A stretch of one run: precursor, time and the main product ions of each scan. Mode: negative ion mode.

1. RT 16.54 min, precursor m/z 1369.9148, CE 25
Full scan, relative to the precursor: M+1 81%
{"data": [[80.2598,0.52],[134.5911,0.53],[209.7374,0.48],[217.4356,0.49],[253.2198,1.00],[336.6319,0.45],[431.3301,0.50],[1014.4289,0.60]]}

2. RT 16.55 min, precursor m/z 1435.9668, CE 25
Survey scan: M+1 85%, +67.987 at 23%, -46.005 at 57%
{"data": [[152.9953,0.50],[253.2179,0.80],[267.2339,0.65],[281.2496,1.00],[389.2111,0.23],[403.2267,0.16],[417.2429,0.11],[829.4424,0.22],[843.4592,0.27],[1435.9674,0.63]]}

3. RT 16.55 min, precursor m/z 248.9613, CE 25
{"data": [[77.9487,0.02],[99.9252,0.02],[112.9849,1.00],[180.9732,0.02]]}

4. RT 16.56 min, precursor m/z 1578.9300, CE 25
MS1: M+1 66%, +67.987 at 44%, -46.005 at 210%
{"data": [[79.3995,0.73],[79.5927,0.79],[85.1337,0.60],[85.5709,0.69],[87.1441,0.64],[128.3483,0.66],[169.3136,0.70],[174.3020,0.58],[215.3271,1.00],[249.5726,0.70]]}

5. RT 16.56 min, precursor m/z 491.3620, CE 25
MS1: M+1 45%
{"data": [[85.5341,0.94],[142.5909,0.92],[280.0461,0.97],[350.1093,1.00],[396.5692,0.93]]}

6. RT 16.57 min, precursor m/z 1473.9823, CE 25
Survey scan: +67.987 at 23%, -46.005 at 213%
{"data": [[78.9583,0.11],[152.9954,0.32],[253.2178,0.20],[279.2340,0.77],[281.2496,1.00],[305.2498,0.15],[415.2277,0.14],[417.2433,0.11],[855.4628,0.26],[1473.9807,0.43]]}

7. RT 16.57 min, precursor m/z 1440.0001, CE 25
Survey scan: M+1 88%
{"data": [[78.9581,0.50],[152.9954,0.77],[253.2182,0.27],[267.2338,0.63],[279.2337,0.86],[281.2495,1.00],[415.2272,0.28],[417.2422,0.22],[685.4839,0.23],[697.4849,0.25]]}

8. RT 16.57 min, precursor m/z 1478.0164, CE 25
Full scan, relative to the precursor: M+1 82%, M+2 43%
{"data": [[78.9582,0.44],[152.9955,0.69],[279.2338,0.78],[281.2495,1.00],[305.2499,0.52],[415.2265,0.25],[417.2415,0.21],[441.2419,0.16],[697.4855,0.17],[723.4990,0.18]]}

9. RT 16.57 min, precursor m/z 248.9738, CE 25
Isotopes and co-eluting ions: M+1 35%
{"data": [[112.9849,0.34],[180.9725,0.01],[248.9739,1.00]]}

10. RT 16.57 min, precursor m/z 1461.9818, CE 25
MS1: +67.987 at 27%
{"data": [[78.9580,0.23],[152.9952,0.54],[267.2344,0.61],[279.2347,0.86],[281.2490,1.00],[301.9022,0.31],[415.2281,0.20],[843.4548,0.22],[855.4534,0.23],[1461.9784,0.69]]}

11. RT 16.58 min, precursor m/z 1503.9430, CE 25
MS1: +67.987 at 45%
{"data": [[78.9583,0.25],[152.9952,0.52],[253.2177,0.51],[267.2333,0.34],[279.2358,0.11],[281.2494,1.00],[282.2536,0.20],[389.2122,0.10],[417.2418,0.13],[1435.9705,0.44]]}

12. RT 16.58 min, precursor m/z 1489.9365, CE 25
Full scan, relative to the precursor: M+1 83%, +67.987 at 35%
{"data": [[152.9959,0.68],[253.2190,0.63],[279.2345,0.41],[281.2506,1.00],[307.0176,0.36],[417.2416,0.25],[832.4703,0.26],[1421.9384,0.61]]}

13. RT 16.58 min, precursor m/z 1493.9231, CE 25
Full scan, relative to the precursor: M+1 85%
{"data": [[153.0130,0.63],[253.2195,0.78],[281.2514,1.00],[583.7764,0.71],[612.1157,0.61],[732.7979,0.76],[966.7346,0.69]]}

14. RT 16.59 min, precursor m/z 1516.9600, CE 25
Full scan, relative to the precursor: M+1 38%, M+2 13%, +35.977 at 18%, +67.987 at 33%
{"data": [[137.2251,0.41],[152.9961,0.68],[182.0222,0.36],[253.2192,0.80],[254.7733,0.41],[279.2359,0.66],[281.2510,0.84],[301.9516,0.81],[367.8271,0.38],[1448.9655,1.00]]}

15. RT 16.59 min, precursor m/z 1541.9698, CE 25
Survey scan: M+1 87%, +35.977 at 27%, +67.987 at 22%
{"data": [[78.9585,0.24],[152.9956,0.49],[229.9101,0.22],[253.2160,0.28],[279.2344,0.81],[281.2499,1.00],[301.9467,0.56],[479.6837,0.24],[890.2231,0.25],[1473.9785,0.50]]}

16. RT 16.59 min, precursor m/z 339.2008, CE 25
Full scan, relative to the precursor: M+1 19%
{"data": [[153.1519,0.03],[214.9105,0.09],[300.9124,0.04],[339.2010,1.00]]}

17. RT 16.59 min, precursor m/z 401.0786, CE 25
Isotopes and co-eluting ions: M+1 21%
{"data": [[112.9851,0.18],[143.0963,0.12],[148.8871,0.12],[152.1457,0.15],[301.9499,0.24],[313.1006,0.33],[331.1107,1.00],[357.0901,0.55]]}

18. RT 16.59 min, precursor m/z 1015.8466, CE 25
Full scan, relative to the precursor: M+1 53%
{"data": [[136.0150,0.43],[283.2637,0.64],[787.8135,0.43],[955.8301,1.00]]}

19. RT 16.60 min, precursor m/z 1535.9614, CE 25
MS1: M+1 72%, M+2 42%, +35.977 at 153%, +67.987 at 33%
{"data": [[113.0676,0.43],[150.7134,0.40],[163.0334,0.40],[177.7292,0.43],[301.9035,1.00],[327.6595,0.42],[422.4780,0.45],[424.0019,0.44]]}

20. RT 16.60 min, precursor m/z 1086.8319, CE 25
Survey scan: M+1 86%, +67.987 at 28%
{"data": [[122.1494,0.23],[217.8439,0.26],[224.0954,0.20],[263.8391,0.20],[271.2286,0.59],[281.2503,1.00],[283.2668,0.41],[421.7790,0.22],[471.3934,0.22],[537.4896,0.40]]}

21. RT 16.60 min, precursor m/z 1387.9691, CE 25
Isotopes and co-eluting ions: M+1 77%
{"data": [[78.9582,0.61],[152.9955,0.97],[241.2176,0.40],[253.2179,0.91],[255.2331,0.51],[267.2337,0.47],[281.2495,1.00],[389.2117,0.34],[417.2408,0.22],[1387.9760,0.32]]}

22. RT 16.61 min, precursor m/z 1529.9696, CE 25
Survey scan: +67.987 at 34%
{"data": [[152.9956,0.38],[158.3027,0.24],[171.4101,0.23],[253.2205,0.25],[267.2343,0.38],[279.2346,0.79],[281.2509,1.00],[505.7755,0.25],[621.7402,0.24],[1461.9708,0.70]]}

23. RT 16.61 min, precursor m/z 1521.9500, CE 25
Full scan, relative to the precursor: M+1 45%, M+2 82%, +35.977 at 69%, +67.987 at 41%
{"data": [[117.5396,0.46],[130.0917,0.41],[140.9824,0.65],[191.8437,0.46],[208.6314,0.45],[281.2502,1.00],[552.2794,0.49],[798.4636,0.48],[955.4811,0.51],[981.9141,0.55]]}

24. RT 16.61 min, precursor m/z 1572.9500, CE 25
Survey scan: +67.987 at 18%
{"data": [[83.1912,0.73],[117.1608,0.73],[118.5473,0.83],[122.8819,0.76],[180.7859,0.83],[275.7008,0.97],[920.7594,1.00]]}

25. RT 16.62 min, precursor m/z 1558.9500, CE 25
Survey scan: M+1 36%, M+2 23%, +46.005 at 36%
{"data": [[84.5314,0.75],[102.0352,0.77],[112.2892,0.88],[192.5334,0.74],[226.2134,1.00],[265.7814,0.79],[281.2473,0.85],[842.6204,0.89],[1406.9031,0.96]]}

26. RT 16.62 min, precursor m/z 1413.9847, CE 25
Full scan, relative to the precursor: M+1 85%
{"data": [[78.9582,0.47],[152.9955,0.73],[253.2181,0.76],[267.2339,0.61],[281.2495,1.00],[389.2115,0.29],[403.2265,0.20],[417.2433,0.24],[671.4686,0.21],[685.4844,0.22]]}

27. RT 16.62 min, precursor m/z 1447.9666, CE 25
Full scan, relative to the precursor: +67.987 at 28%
{"data": [[78.9581,0.17],[152.9951,0.42],[253.2180,0.67],[279.2339,0.73],[281.2498,1.00],[389.2109,0.17],[415.2265,0.13],[829.4421,0.20],[855.4580,0.24],[1447.9600,0.62]]}

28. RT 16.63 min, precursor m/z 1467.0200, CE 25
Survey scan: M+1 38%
{"data": [[78.9581,0.39],[152.9954,0.77],[215.1325,0.20],[267.2336,0.15],[279.2345,1.00],[280.2372,0.32],[281.2487,0.47],[282.2525,0.22],[295.2652,0.24],[415.2286,0.23]]}

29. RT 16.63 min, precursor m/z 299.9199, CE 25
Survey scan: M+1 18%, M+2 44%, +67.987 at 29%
{"data": [[112.9851,0.23],[123.0034,0.14],[187.9420,1.00],[215.1521,0.25],[231.9312,0.36],[253.2823,0.14]]}

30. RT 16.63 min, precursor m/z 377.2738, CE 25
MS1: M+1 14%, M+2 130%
{"data": [[76.4904,0.93],[103.3434,0.84],[117.0222,0.82],[138.5464,0.87],[207.1112,0.87],[220.2706,0.92],[321.5817,1.00]]}

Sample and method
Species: Homo sapiens
MS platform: ABI Sciex 6600 TripleTOF
Material: Cultured cells
Strain: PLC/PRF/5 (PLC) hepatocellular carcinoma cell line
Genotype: circLARP2 knockout
Run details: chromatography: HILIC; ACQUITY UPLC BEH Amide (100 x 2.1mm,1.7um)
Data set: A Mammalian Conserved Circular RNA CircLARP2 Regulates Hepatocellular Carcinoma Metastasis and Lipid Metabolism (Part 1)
